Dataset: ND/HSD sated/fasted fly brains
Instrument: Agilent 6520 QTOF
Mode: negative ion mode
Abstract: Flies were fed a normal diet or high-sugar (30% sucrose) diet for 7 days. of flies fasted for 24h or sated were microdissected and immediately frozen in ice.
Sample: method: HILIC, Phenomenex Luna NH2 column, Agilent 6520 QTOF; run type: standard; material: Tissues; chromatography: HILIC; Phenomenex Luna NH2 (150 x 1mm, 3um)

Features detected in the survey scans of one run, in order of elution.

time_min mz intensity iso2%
4.34 173.077 5.5e2 -
4.36 330.913 8.1e2 -
4.36 794.006 7.5e2 -
4.38 577.131 6.0e2 -
4.38 119.976 5.6e2 -
4.39 254.905 8.5e2 -
4.39 257.924 6.4e2 -
4.41 186.974 1.1e3 -
4.41 150.936 1.0e3 -
4.43 212.911 8.0e2 -
4.46 177.039 1.2e3 -
4.46 501.146 7.4e2 -
4.48 259.922 6.5e2 -
4.48 354.854 5.6e2 -
4.49 353.342 1.2e3 -
4.49 500.150 1.1e3 -
4.51 183.011 1.0e3 -
4.51 122.968 5.9e2 -
4.51 241.213 5.6e2 -
4.53 248.044 5.5e2 -
4.54 227.203 8.6e2 -
4.56 156.946 1.3e3 -
4.56 319.148 5.7e2 -
4.58 355.287 9.0e2 -
4.58 563.111 8.0e2 -
4.58 337.136 5.6e2 -
4.58 807.993 5.5e2 -
4.61 233.923 1.4e3 -
4.61 253.020 6.3e2 -
4.63 310.899 8.1e2 -
4.64 983.996 1.3e3 -
4.64 261.059 1.3e3 -
4.64 233.045 1.2e3 -
4.64 1031.978 9.7e2 -
4.64 794.010 9.6e2 -
4.64 94.982 7.9e2 -
4.64 119.135 5.9e2 -
4.64 487.133 5.6e2 -
4.64 330.980 5.3e2 -
4.66 254.957 8.2e2 -
